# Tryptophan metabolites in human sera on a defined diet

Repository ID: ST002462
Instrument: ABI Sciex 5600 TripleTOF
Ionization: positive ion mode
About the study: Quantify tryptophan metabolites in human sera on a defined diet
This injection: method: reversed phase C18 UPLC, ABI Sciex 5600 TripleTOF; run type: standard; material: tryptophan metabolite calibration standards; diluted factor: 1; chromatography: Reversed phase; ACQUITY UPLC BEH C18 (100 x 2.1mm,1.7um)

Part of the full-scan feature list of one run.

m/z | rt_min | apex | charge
100.084 | 14.80 | 4.5e1 | -
261.178 | 14.84 | 2.2e2 | -
130.979 | 14.84 | 1.2e2 | -
215.113 | 14.84 | 1.0e2 | -
302.180 | 14.84 | 9.4e1 | -
277.215 | 14.84 | 7.9e1 | -
125.998 | 14.84 | 7.6e1 | -
291.194 | 14.87 | 1.5e2 | -
365.318 | 14.87 | 1.3e2 | -
245.107 | 14.87 | 1.0e2 | -
141.009 | 14.87 | 9.6e1 | -
297.169 | 14.87 | 8.7e1 | -
399.356 | 14.87 | 7.8e1 | -
115.086 | 14.87 | 7.2e1 | -
157.139 | 14.87 | 6.9e1 | -
213.211 | 14.87 | 6.8e1 | -
105.963 | 14.87 | 5.9e1 | -
127.971 | 14.87 | 5.6e1 | -
83.067 | 14.87 | 5.2e1 | -
104.080 | 14.91 | 5.2e1 | -
323.188 | 14.95 | 1.7e2 | -
234.120 | 14.95 | 1.7e2 | -
277.248 | 14.95 | 1.5e2 | -
312.223 | 14.95 | 1.3e2 | -
269.168 | 14.95 | 1.2e2 | -
125.976 | 14.95 | 1.1e2 | -
235.158 | 14.95 | 1.0e2 | -
233.129 | 14.95 | 7.8e1 | -
111.126 | 14.95 | 6.2e1 | -
67.045 | 14.95 | 6.1e1 | -
369.237 | 14.99 | 2.2e2 | -
300.182 | 14.99 | 2.0e2 | -
341.136 | 14.99 | 1.9e2 | -
279.127 | 14.99 | 1.7e2 | -
242.312 | 14.99 | 1.7e2 | -
193.145 | 14.99 | 1.7e2 | -
373.320 | 14.99 | 1.7e2 | -
365.185 | 14.99 | 1.5e2 | -
211.133 | 14.99 | 1.4e2 | -
487.423 | 14.99 | 1.4e2 | -
191.127 | 14.99 | 1.3e2 | -
306.198 | 14.99 | 1.3e2 | -
150.042 | 14.99 | 1.3e2 | -
169.103 | 14.99 | 1.2e2 | -
197.106 | 14.99 | 1.2e2 | -
265.171 | 14.99 | 1.1e2 | -
283.152 | 14.99 | 1.0e2 | -
268.137 | 14.99 | 1.0e2 | -
184.907 | 14.99 | 9.7e1 | -
249.212 | 14.99 | 9.3e1 | -
181.140 | 14.99 | 9.1e1 | -
281.173 | 14.99 | 8.9e1 | -
326.420 | 14.99 | 8.3e1 | -
177.073 | 14.99 | 7.6e1 | -
102.963 | 14.99 | 6.0e1 | -
209.213 | 14.99 | 5.8e1 | -
255.228 | 15.03 | 2.2e2 | -
220.138 | 15.03 | 2.0e2 | -
185.135 | 15.03 | 1.8e2 | -
393.259 | 15.03 | 1.6e2 | -
138.991 | 15.03 | 1.4e2 | -
213.170 | 15.03 | 1.4e2 | -
249.140 | 15.03 | 1.3e2 | -
332.155 | 15.03 | 1.1e2 | -
128.972 | 15.03 | 9.9e1 | -
113.045 | 15.03 | 9.3e1 | -
155.121 | 15.03 | 9.2e1 | -
201.096 | 15.03 | 8.9e1 | -
185.005 | 15.03 | 8.8e1 | -
117.080 | 15.03 | 8.7e1 | -
166.008 | 15.03 | 8.7e1 | -
265.135 | 15.03 | 8.7e1 | -
168.089 | 15.03 | 8.4e1 | -
148.102 | 15.03 | 8.2e1 | -
229.167 | 15.03 | 8.1e1 | -
109.075 | 15.03 | 7.2e1 | -
229.229 | 15.03 | 6.8e1 | -
218.133 | 15.07 | 1.7e2 | -
307.190 | 15.07 | 1.5e2 | -
151.147 | 15.07 | 1.4e2 | -
213.132 | 15.10 | 1.2e2 | -
125.103 | 15.10 | 1.1e2 | -
121.039 | 15.10 | 6.3e1 | -
81.059 | 15.10 | 5.9e1 | -
84.953 | 15.14 | 1.1e2 | -
109.093 | 15.14 | 1.0e2 | -
125.978 | 15.14 | 9.2e1 | -
137.074 | 15.14 | 6.8e1 | -
196.126 | 15.18 | 1.1e2 | -
140.107 | 15.18 | 6.4e1 | -
234.120 | 15.30 | 2.1e2 | -
430.300 | 15.30 | 2.0e2 | -
194.139 | 15.30 | 1.6e2 | -
185.112 | 15.30 | 1.5e2 | -
299.295 | 15.30 | 1.3e2 | -
323.295 | 15.30 | 1.3e2 | -
327.218 | 15.30 | 1.2e2 | -
385.233 | 15.30 | 1.2e2 | -
203.075 | 15.30 | 1.0e2 | -
339.222 | 15.30 | 1.0e2 | -
243.913 | 15.30 | 7.9e1 | -
115.086 | 15.30 | 7.6e1 | -
224.093 | 15.30 | 6.7e1 | -
227.225 | 15.33 | 8.2e1 | -
223.120 | 15.33 | 7.5e1 | -
149.074 | 15.41 | 1.2e2 | -
285.317 | 15.45 | 1.8e2 | -
253.171 | 15.45 | 1.6e2 | -
241.139 | 15.45 | 1.5e2 | -
293.171 | 15.45 | 1.5e2 | -
235.161 | 15.45 | 1.2e2 | -
155.098 | 15.45 | 1.0e2 | -
137.110 | 15.45 | 9.3e1 | -
235.197 | 15.49 | 2.2e2 | -
311.183 | 15.49 | 1.7e2 | -
167.050 | 15.49 | 1.6e2 | -
211.192 | 15.49 | 1.5e2 | -
70.996 | 15.49 | 1.5e2 | -
157.101 | 15.49 | 1.3e2 | -
249.139 | 15.49 | 1.3e2 | -
327.183 | 15.49 | 1.1e2 | -
84.051 | 15.49 | 1.0e2 | -
209.212 | 15.49 | 1.0e2 | -
112.967 | 15.49 | 1.0e2 | -
277.248 | 15.49 | 1.0e2 | -
141.998 | 15.49 | 9.6e1 | -
123.092 | 15.49 | 9.3e1 | -
119.097 | 15.49 | 9.2e1 | -
227.154 | 15.49 | 8.8e1 | -
88.119 | 15.49 | 8.4e1 | -
178.142 | 15.49 | 8.3e1 | -
121.076 | 15.49 | 7.5e1 | -
171.098 | 15.49 | 7.4e1 | -
151.091 | 15.49 | 6.3e1 | -
145.138 | 15.49 | 6.1e1 | -
110.071 | 15.49 | 6.0e1 | -
59.053 | 15.49 | 5.7e1 | -
338.384 | 15.53 | 2.3e2 | -
96.969 | 15.53 | 2.2e2 | -
221.178 | 15.53 | 2.2e2 | -
188.075 | 15.53 | 2.0e2 | -
153.107 | 15.53 | 1.9e2 | -
103.966 | 15.53 | 1.9e2 | -
241.281 | 15.53 | 1.9e2 | -
125.119 | 15.53 | 1.9e2 | -
193.181 | 15.53 | 1.9e2 | -
139.125 | 15.53 | 1.8e2 | -
179.126 | 15.53 | 1.8e2 | -
149.108 | 15.53 | 1.8e2 | -
235.124 | 15.53 | 1.8e2 | -
145.969 | 15.53 | 1.7e2 | -
91.062 | 15.53 | 1.7e2 | -
357.198 | 15.53 | 1.7e2 | -
109.111 | 15.53 | 1.6e2 | -
191.127 | 15.53 | 1.6e2 | -
140.082 | 15.53 | 1.6e2 | -
270.310 | 15.53 | 1.6e2 | -
121.112 | 15.53 | 1.6e2 | -
178.178 | 15.53 | 1.6e2 | -
101.973 | 15.53 | 1.6e2 | -
140.002 | 15.53 | 1.6e2 | -
223.125 | 15.53 | 1.6e2 | -
158.170 | 15.53 | 1.5e2 | -
281.171 | 15.53 | 1.5e2 | -
403.147 | 15.53 | 1.5e2 | -
351.352 | 15.53 | 1.4e2 | -
293.245 | 15.53 | 1.4e2 | -
184.909 | 15.53 | 1.4e2 | -
182.982 | 15.53 | 1.4e2 | -
229.167 | 15.53 | 1.4e2 | -
117.970 | 15.53 | 1.4e2 | -
113.143 | 15.53 | 1.4e2 | -
129.065 | 15.53 | 1.3e2 | -
489.432 | 15.53 | 1.3e2 | -
138.141 | 15.53 | 1.3e2 | -
128.971 | 15.53 | 1.3e2 | -
132.077 | 15.53 | 1.2e2 | -
91.512 | 15.53 | 1.2e2 | -
125.998 | 15.53 | 1.2e2 | -
175.166 | 15.53 | 1.2e2 | -
279.267 | 15.53 | 1.1e2 | -
102.963 | 15.53 | 1.1e2 | -
99.958 | 15.53 | 1.1e2 | -
135.093 | 15.53 | 1.1e2 | -
385.227 | 15.53 | 1.1e2 | -
151.128 | 15.53 | 1.0e2 | -
144.998 | 15.53 | 1.0e2 | -
227.229 | 15.53 | 1.0e2 | -
102.100 | 15.53 | 1.0e2 | -
255.152 | 15.53 | 9.8e1 | -
127.088 | 15.53 | 9.0e1 | -
133.943 | 15.53 | 8.9e1 | -
84.953 | 15.53 | 8.8e1 | -
144.080 | 15.53 | 8.8e1 | -
144.117 | 15.53 | 8.7e1 | -
97.073 | 15.53 | 8.7e1 | -
139.053 | 15.53 | 8.1e1 | -
297.169 | 15.53 | 8.0e1 | -
116.154 | 15.53 | 7.6e1 | -
269.208 | 15.53 | 7.6e1 | -
97.109 | 15.53 | 6.8e1 | -
95.057 | 15.53 | 6.7e1 | -
111.054 | 15.53 | 6.7e1 | -
363.121 | 15.53 | 6.7e1 | -
140.106 | 15.53 | 6.4e1 | -
125.107 | 15.56 | 2.3e2 | -
367.346 | 15.56 | 2.2e2 | -
84.004 | 15.56 | 2.2e2 | -
226.979 | 15.56 | 1.5e2 | -
169.104 | 15.56 | 1.3e2 | -
312.364 | 15.56 | 1.2e2 | -
245.128 | 15.56 | 1.2e2 | -
257.168 | 15.56 | 1.2e2 | -
51.013 | 15.56 | 1.1e2 | -
285.166 | 15.56 | 1.1e2 | -
395.380 | 15.56 | 1.1e2 | -
57.056 | 15.56 | 1.0e2 | -
79.027 | 15.56 | 1.0e2 | -
231.106 | 15.56 | 1.0e2 | -
223.088 | 15.56 | 9.4e1 | -
175.135 | 15.56 | 9.1e1 | -
279.154 | 15.56 | 8.6e1 | -
147.129 | 15.56 | 8.3e1 | -
52.009 | 15.56 | 7.5e1 | -
111.091 | 15.56 | 6.7e1 | -
105.079 | 15.56 | 6.3e1 | -
110.019 | 15.56 | 5.9e1 | -
233.144 | 15.64 | 8.3e1 | -
101.069 | 15.64 | 5.3e1 | -
489.424 | 15.68 | 2.2e2 | -
280.196 | 15.68 | 2.2e2 | -
251.155 | 15.68 | 1.8e2 | -
323.188 | 15.68 | 1.6e2 | -
268.137 | 15.68 | 1.5e2 | -
355.324 | 15.68 | 1.5e2 | -
351.298 | 15.68 | 1.4e2 | -
265.135 | 15.68 | 1.4e2 | -
201.098 | 15.68 | 1.3e2 | -
301.113 | 15.68 | 1.3e2 | -
196.126 | 15.68 | 1.2e2 | -
263.159 | 15.68 | 1.2e2 | -
225.139 | 15.68 | 1.2e2 | -
461.394 | 15.68 | 1.1e2 | -
185.175 | 15.68 | 1.0e2 | -
242.149 | 15.68 | 1.0e2 | -
158.097 | 15.68 | 9.9e1 | -
371.147 | 15.68 | 9.8e1 | -
148.102 | 15.68 | 9.0e1 | -
143.120 | 15.68 | 7.5e1 | -
209.104 | 15.68 | 7.3e1 | -
350.298 | 15.72 | 1.0e2 | -
200.096 | 15.72 | 8.8e1 | -
337.274 | 15.79 | 1.1e2 | -
159.131 | 15.79 | 6.8e1 | -
193.106 | 15.83 | 9.9e1 | -
168.091 | 15.83 | 9.0e1 | -
311.295 | 15.87 | 1.3e2 | -
277.178 | 15.87 | 8.2e1 | -
345.196 | 15.87 | 8.0e1 | -
179.088 | 15.87 | 7.3e1 | -
241.184 | 15.87 | 5.3e1 | -
122.073 | 15.91 | 5.5e1 | -
95.093 | 15.95 | 1.4e2 | -
61.011 | 15.95 | 1.3e2 | -
253.136 | 15.95 | 1.2e2 | -
171.165 | 15.95 | 1.0e2 | -
285.166 | 15.95 | 8.9e1 | -
121.040 | 15.95 | 7.9e1 | -
409.269 | 15.95 | 7.7e1 | -
215.114 | 15.95 | 7.7e1 | -
323.264 | 15.95 | 6.7e1 | -
207.121 | 15.95 | 6.5e1 | -
97.109 | 15.95 | 5.4e1 | -
105.079 | 15.95 | 5.2e1 | -
241.135 | 15.99 | 2.0e2 | -
163.128 | 15.99 | 1.3e2 | -
174.098 | 15.99 | 9.7e1 | -
113.045 | 15.99 | 7.9e1 | -
131.131 | 15.99 | 6.3e1 | -
251.212 | 16.02 | 2.1e2 | -
103.965 | 16.02 | 1.6e2 | -
226.205 | 16.02 | 1.5e2 | -
255.262 | 16.02 | 1.5e2 | -
193.144 | 16.02 | 1.4e2 | -
371.212 | 16.02 | 1.4e2 | -
125.103 | 16.02 | 1.4e2 | -
70.997 | 16.02 | 1.4e2 | -
181.107 | 16.02 | 1.3e2 | -
269.172 | 16.02 | 1.2e2 | -
267.301 | 16.02 | 1.2e2 | -
88.119 | 16.02 | 1.1e2 | -
371.150 | 16.02 | 9.8e1 | -
351.348 | 16.02 | 9.1e1 | -
85.002 | 16.02 | 9.1e1 | -
147.128 | 16.02 | 9.0e1 | -
137.075 | 16.02 | 8.5e1 | -
283.151 | 16.02 | 8.5e1 | -
191.126 | 16.02 | 8.4e1 | -
249.213 | 16.02 | 8.4e1 | -
197.139 | 16.02 | 8.3e1 | -
149.074 | 16.02 | 8.3e1 | -
135.093 | 16.02 | 8.3e1 | -
111.091 | 16.02 | 8.2e1 | -
363.124 | 16.02 | 7.7e1 | -
139.053 | 16.02 | 7.6e1 | -
104.080 | 16.02 | 7.0e1 | -
101.069 | 16.02 | 6.9e1 | -
129.080 | 16.02 | 6.8e1 | -
80.950 | 16.02 | 6.2e1 | -
123.128 | 16.02 | 6.1e1 | -
83.945 | 16.02 | 6.1e1 | -
134.084 | 16.02 | 5.9e1 | -
155.123 | 16.02 | 5.8e1 | -
137.128 | 16.06 | 9.1e1 | -
91.018 | 16.06 | 5.8e1 | -
220.138 | 16.10 | 1.8e2 | -
138.992 | 16.10 | 1.8e2 | -
268.136 | 16.10 | 1.3e2 | -
123.064 | 16.10 | 1.3e2 | -
109.093 | 16.10 | 1.1e2 | -
163.092 | 16.10 | 1.0e2 | -
194.139 | 16.10 | 9.8e1 | -
293.241 | 16.10 | 9.5e1 | -
149.108 | 16.10 | 9.3e1 | -
229.168 | 16.10 | 8.8e1 | -
93.078 | 16.10 | 6.6e1 | -
437.404 | 16.18 | 1.0e2 | -
141.009 | 16.22 | 1.0e2 | -
165.108 | 16.22 | 1.0e2 | -
139.089 | 16.22 | 8.8e1 | -
99.958 | 16.22 | 8.1e1 | -
300.181 | 16.25 | 1.9e2 | -
218.135 | 16.25 | 1.7e2 | -
351.293 | 16.25 | 1.2e2 | -
91.512 | 16.25 | 1.2e2 | -
211.195 | 16.25 | 1.0e2 | -
125.976 | 16.25 | 9.5e1 | -
97.073 | 16.25 | 7.6e1 | -
99.053 | 16.25 | 6.4e1 | -
235.126 | 16.29 | 8.8e1 | -
339.310 | 16.29 | 8.8e1 | -
420.372 | 16.33 | 1.1e2 | -
120.092 | 16.33 | 8.3e1 | -
309.206 | 16.33 | 7.0e1 | -
277.175 | 16.41 | 7.3e1 | -
83.056 | 16.41 | 6.3e1 | -
153.071 | 16.41 | 6.3e1 | -
181.177 | 16.41 | 4.2e1 | -
211.135 | 16.45 | 1.1e2 | -
300.185 | 16.48 | 2.0e2 | -
393.261 | 16.48 | 1.8e2 | -
234.118 | 16.48 | 1.8e2 | -
329.235 | 16.48 | 1.6e2 | -
316.216 | 16.48 | 1.6e2 | -
323.187 | 16.48 | 1.6e2 | -
405.327 | 16.48 | 1.4e2 | -
367.223 | 16.48 | 1.1e2 | -
332.155 | 16.48 | 1.1e2 | -
223.196 | 16.48 | 1.0e2 | -
194.140 | 16.48 | 1.0e2 | -
175.168 | 16.48 | 9.2e1 | -
337.205 | 16.48 | 7.9e1 | -
157.138 | 16.48 | 7.1e1 | -
145.136 | 16.48 | 6.0e1 | -
101.068 | 16.48 | 5.0e1 | -
166.007 | 16.52 | 8.8e1 | -
66.038 | 16.52 | 6.9e1 | -
61.051 | 16.52 | 6.3e1 | -
215.114 | 16.56 | 7.7e1 | -
189.146 | 16.60 | 6.3e1 | -
54.036 | 16.68 | 1.4e2 | -
421.408 | 16.75 | 2.1e2 | -
325.203 | 16.75 | 1.3e2 | -
341.197 | 16.75 | 1.3e2 | -
473.404 | 16.75 | 1.3e2 | -
241.136 | 16.75 | 1.2e2 | -
255.153 | 16.75 | 1.0e2 | -
191.089 | 16.75 | 8.8e1 | -
123.128 | 16.75 | 6.6e1 | -
243.914 | 16.75 | 5.5e1 | -
268.135 | 16.79 | 1.6e2 | -
242.150 | 16.79 | 1.0e2 | -
137.074 | 16.79 | 7.7e1 | -
133.942 | 16.79 | 5.4e1 | -
111.054 | 16.79 | 5.3e1 | -
172.120 | 16.79 | 4.3e1 | -
375.337 | 16.83 | 1.6e2 | -
386.362 | 16.83 | 1.1e2 | -
95.093 | 16.83 | 9.9e1 | -
201.095 | 16.83 | 8.6e1 | -
170.113 | 16.83 | 7.7e1 | -
185.006 | 16.83 | 6.0e1 | -
99.053 | 16.83 | 5.9e1 | -
91.020 | 16.83 | 4.7e1 | -
84.003 | 16.91 | 2.3e2 | -
251.211 | 16.91 | 2.1e2 | -
97.962 | 16.91 | 2.0e2 | -
92.044 | 16.91 | 1.8e2 | -
229.242 | 16.91 | 1.8e2 | -
234.120 | 16.91 | 1.7e2 | -
